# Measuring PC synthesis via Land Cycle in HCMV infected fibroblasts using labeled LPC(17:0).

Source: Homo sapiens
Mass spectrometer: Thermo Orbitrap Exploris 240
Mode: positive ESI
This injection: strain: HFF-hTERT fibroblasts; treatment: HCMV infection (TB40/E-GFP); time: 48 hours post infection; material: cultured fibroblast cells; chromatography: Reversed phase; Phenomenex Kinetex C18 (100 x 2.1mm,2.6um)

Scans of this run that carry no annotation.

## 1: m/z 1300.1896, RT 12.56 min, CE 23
215.7929:5; 293.2457:16; 302.9599:5; 411.0331:5; 463.1686:4; 495.2072:5; 661.5895:81; 662.5925:100; 717.0578:6; 779.3815:5; 857.1467:6

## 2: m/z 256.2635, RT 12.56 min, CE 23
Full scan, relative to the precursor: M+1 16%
256.1859:1; 256.2633:100

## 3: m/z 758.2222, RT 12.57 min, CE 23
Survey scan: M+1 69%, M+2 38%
149.0452:11; 167.0556:7; 177.9801:4; 184.0735:16; 221.0843:17; 225.0432:11; 239.0948:20; 281.0508:28; 295.1034:7; 299.0617:100; 341.0186:12; 355.0700:43; 359.0289:39; 415.0363:43; 429.0890:62; 503.1072:61; 758.2214:4

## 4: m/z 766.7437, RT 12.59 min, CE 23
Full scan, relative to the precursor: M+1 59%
102.1279:100; 122.0147:28; 184.0739:71; 253.8356:29; 380.9353:26; 406.8244:30; 446.7434:28; 642.0202:26

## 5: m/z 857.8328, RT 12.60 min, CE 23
565.5175:12; 570.5499:100; 573.4826:7; 579.5350:8; 584.5657:43; 587.5005:36; 601.5153:19

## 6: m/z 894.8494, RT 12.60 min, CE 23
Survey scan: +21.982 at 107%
102.1275:19; 245.1518:15; 301.7838:16; 461.3959:16; 579.5264:21; 580.5298:22; 582.5477:21; 593.5421:49; 594.5456:45; 595.5574:70; 596.5644:100; 597.4854:86; 598.4905:19; 599.5037:69; 605.5447:15; 606.5465:26; 607.5576:47; 608.5676:69; 609.5765:26; 613.5156:36; 625.5203:17; 637.5204:20

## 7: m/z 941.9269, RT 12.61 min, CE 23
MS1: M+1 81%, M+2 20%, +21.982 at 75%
102.1277:100; 568.1535:4; 618.5530:9; 642.5524:7; 654.5526:9; 857.7578:17; 865.0040:4

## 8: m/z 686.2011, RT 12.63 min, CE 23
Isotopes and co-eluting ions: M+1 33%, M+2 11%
149.0446:8; 168.0446:6; 199.1272:6; 221.0842:12; 225.0427:11; 239.0943:17; 295.1042:7; 314.1212:7; 341.0175:14; 342.0172:7; 343.0164:9; 355.0700:44; 356.0714:14; 357.0672:34; 359.0286:35; 360.0292:11; 361.0274:19; 417.0374:6; 429.0881:63; 430.0898:36; 431.0869:100; 470.4158:6; 544.0174:7; 544.3322:6; 565.5189:7; 686.2028:23

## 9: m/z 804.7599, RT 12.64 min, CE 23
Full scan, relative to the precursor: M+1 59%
99.9257:19; 102.1276:100; 145.0874:20; 451.2961:22; 496.3812:23; 699.3171:23

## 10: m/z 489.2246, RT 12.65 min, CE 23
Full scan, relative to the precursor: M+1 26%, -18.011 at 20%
70.0703:1; 70.8981:1; 147.0316:1; 188.8066:1; 377.1881:2; 390.0496:1; 489.2252:100

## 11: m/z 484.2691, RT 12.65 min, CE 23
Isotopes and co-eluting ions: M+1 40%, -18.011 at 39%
89.0600:15; 107.9668:12; 117.9290:7; 133.0859:15; 282.7448:7; 399.1782:25; 448.1631:9; 467.3583:15; 484.2749:100

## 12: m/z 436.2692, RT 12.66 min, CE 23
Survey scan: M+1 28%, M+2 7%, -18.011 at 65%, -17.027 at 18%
63.8856:93; 70.8032:91; 76.6257:96; 79.7103:100; 79.7790:96; 86.4461:98; 131.1148:94; 174.0740:86

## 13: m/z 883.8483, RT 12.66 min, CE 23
582.5500:17; 584.5657:42; 596.5652:100; 597.5703:5; 598.5804:7; 599.5005:8; 601.5156:9; 610.5813:10; 613.5148:10; 627.5308:6

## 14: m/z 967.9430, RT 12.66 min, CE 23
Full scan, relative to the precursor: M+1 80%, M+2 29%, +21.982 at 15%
102.1277:100; 259.2423:6; 883.7740:7

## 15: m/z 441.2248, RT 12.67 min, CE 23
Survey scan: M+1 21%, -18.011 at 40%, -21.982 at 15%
58.9578:1; 202.0658:1; 254.2119:1; 268.9748:1; 441.2245:100

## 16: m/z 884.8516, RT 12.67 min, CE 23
582.5500:12; 583.5536:22; 584.5660:23; 585.5698:35; 596.5654:55; 597.5691:100; 598.5772:6; 599.5863:8; 600.5066:10; 602.5204:11; 610.5817:6; 611.5853:9; 614.5192:15; 628.5347:9

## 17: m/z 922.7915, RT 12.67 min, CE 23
102.1279:2; 168.1005:1; 597.5674:1; 608.5676:1; 609.5703:3; 620.5618:1; 622.5803:3; 623.5844:5; 626.5197:1; 634.5872:1; 635.5837:2; 637.6014:1; 639.5330:1; 640.5357:2; 756.5993:1; 922.7916:100

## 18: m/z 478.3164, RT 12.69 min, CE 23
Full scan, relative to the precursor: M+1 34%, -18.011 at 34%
54.9277:93; 65.8992:85; 117.0469:90; 140.1765:100; 171.8553:96; 242.0950:92; 260.1060:78; 261.8759:89; 305.2539:98; 331.0156:90

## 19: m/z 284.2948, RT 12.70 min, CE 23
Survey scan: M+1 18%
284.2946:100

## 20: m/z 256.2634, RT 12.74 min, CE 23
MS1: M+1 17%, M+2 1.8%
256.1863:1; 256.2632:100

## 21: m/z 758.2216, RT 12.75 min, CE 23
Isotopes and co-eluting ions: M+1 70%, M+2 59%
149.0451:14; 167.0559:7; 184.0738:14; 221.0852:12; 225.0432:10; 239.0954:14; 281.0508:29; 295.1043:9; 299.0618:100; 341.0187:13; 355.0705:38; 359.0285:38; 415.0372:39; 429.0887:58; 503.1072:55; 758.2244:7

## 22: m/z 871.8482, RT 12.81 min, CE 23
570.5499:14; 575.5038:5; 579.5353:13; 584.5658:100; 585.5692:4; 587.5013:9; 598.5811:13; 599.5040:4; 601.5161:45

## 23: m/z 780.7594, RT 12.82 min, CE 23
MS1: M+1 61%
102.1278:73; 127.0150:44; 184.0737:100; 315.2170:47; 573.1299:46

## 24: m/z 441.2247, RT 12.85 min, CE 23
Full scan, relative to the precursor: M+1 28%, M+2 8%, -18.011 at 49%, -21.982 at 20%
95.8982:1; 137.8631:1; 169.9267:1; 257.7702:1; 441.2245:100

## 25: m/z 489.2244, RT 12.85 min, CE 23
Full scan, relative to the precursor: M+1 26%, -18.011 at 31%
215.2709:1; 236.1565:1; 250.1391:1; 365.2872:1; 377.1860:2; 418.9948:2; 433.2503:3; 489.2251:100

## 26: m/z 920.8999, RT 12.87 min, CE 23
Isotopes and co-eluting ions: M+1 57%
102.1277:100

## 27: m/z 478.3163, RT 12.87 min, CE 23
64.9405:85; 86.0211:84; 108.9887:76; 261.9039:76; 425.9484:100

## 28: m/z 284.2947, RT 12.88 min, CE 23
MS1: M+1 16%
284.2946:100

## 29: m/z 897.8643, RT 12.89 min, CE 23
582.5482:20; 584.5638:13; 591.5340:6; 596.5650:82; 598.5814:66; 599.5014:34; 600.5049:40; 601.5154:17; 605.5487:8; 610.5233:8; 610.5815:100; 611.5837:7; 612.5953:11; 613.5167:19; 615.5316:16; 624.5974:13; 627.5337:21; 641.5430:7

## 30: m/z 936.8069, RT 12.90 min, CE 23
102.1276:8; 154.9816:1; 540.2988:1; 637.5982:2; 654.5485:1; 936.8068:100

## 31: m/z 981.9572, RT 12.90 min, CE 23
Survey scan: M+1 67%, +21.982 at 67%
105.0056:39; 110.1221:48; 120.0328:43; 130.1333:41; 188.8732:49; 193.9106:43; 450.3196:43; 471.7923:41; 648.4283:42; 758.6793:41; 832.0136:38; 897.7910:100

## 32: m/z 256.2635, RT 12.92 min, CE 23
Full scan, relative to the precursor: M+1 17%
256.2632:100

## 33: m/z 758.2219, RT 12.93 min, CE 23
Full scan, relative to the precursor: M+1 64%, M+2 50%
149.0452:8; 167.0558:10; 184.0738:12; 221.0846:16; 225.0433:9; 225.2167:4; 239.0947:21; 281.0509:35; 285.0107:6; 295.1037:11; 297.9842:4; 299.0618:100; 341.0177:11; 355.0703:47; 359.0287:44; 415.0361:50; 429.0889:59; 429.6538:4; 503.1076:64; 758.2256:6

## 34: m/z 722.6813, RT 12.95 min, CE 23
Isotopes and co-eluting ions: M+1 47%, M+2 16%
580.2340:41; 607.3940:52; 663.4549:100; 705.4506:41

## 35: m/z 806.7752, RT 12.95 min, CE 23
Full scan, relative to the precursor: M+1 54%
88.1092:82; 110.1011:83; 303.7001:100; 532.3757:94; 576.4623:90

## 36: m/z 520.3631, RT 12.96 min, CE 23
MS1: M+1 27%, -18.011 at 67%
66.9722:78; 77.9282:93; 95.9558:73; 160.0764:74; 161.0674:87; 269.3219:100; 273.8986:84; 314.0241:85

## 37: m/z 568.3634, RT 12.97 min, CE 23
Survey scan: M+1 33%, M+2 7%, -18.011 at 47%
88.1071:45; 142.1376:40; 250.8097:46; 309.8740:40; 483.2721:100

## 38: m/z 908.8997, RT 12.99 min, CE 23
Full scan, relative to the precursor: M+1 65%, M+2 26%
102.1277:100

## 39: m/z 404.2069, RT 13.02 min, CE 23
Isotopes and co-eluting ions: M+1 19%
55.5802:78; 60.7531:87; 66.7255:100; 84.2952:85; 146.7844:91; 147.3827:89; 246.7053:89; 318.9467:84; 336.6392:93; 344.0987:99; 370.5046:85

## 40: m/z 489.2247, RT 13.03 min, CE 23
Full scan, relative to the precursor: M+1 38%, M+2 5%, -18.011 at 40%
76.8716:1; 85.0243:1; 88.9781:1; 229.0737:1; 251.8624:1; 334.0977:1; 377.1882:2; 425.0189:2; 433.2505:2; 450.4211:1; 489.2251:100

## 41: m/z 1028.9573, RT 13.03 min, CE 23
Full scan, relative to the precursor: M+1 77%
134.9037:85; 179.1877:91; 201.0903:88; 405.8687:91; 407.2379:93; 468.9335:100; 594.6185:92

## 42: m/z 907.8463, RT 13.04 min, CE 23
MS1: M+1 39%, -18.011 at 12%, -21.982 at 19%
102.1276:21; 114.9384:5; 127.0681:5; 293.2256:5; 355.0684:8; 429.0889:7; 551.5100:5; 565.5204:9; 566.5242:8; 578.5202:10; 579.5334:26; 580.5381:37; 591.5366:8; 592.5390:11; 605.5496:41; 606.5533:100; 607.5640:21; 608.5675:41; 619.5637:22; 620.5687:65; 625.5195:9; 633.5805:26; 634.5836:50; 662.6159:7

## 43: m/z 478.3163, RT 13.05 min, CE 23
77.8857:81; 80.3462:92; 134.8041:86; 141.4724:100; 156.1910:85; 427.3900:90

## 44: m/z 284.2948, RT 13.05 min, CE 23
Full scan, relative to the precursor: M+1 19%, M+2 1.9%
284.2946:100

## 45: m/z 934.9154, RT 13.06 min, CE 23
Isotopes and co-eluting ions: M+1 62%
102.1277:100

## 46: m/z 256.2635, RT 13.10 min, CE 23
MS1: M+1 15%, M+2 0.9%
256.1858:1; 256.2632:100

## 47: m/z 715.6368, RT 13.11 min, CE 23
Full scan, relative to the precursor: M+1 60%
78.9534:3; 97.9374:3; 251.2922:3; 263.7889:3; 310.3287:3; 324.6956:3; 347.2915:10; 419.2976:4; 627.0147:3; 715.6357:100

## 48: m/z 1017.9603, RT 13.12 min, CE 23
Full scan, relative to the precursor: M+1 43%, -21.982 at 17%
134.9454:11; 221.0850:27; 223.0639:17; 225.0430:14; 239.0956:32; 281.0509:15; 285.0111:13; 295.1044:19; 299.0618:60; 341.0176:12; 355.0704:100; 356.0710:28; 359.0302:18; 429.0891:40; 494.2094:13; 620.0345:10; 823.8461:10; 949.8214:14

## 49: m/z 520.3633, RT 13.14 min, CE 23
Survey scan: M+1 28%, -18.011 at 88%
72.9342:82; 111.1009:78; 267.7434:98; 321.2538:100; 448.8142:87

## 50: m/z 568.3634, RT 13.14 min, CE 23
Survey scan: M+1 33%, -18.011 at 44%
110.0192:42; 169.8172:44; 208.0135:44; 315.8896:48; 425.3136:47; 450.0900:46; 483.2711:100

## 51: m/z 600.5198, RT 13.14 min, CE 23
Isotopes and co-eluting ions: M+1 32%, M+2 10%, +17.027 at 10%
113.0115:74; 133.0855:100; 251.0353:83; 283.2044:82; 326.9097:73
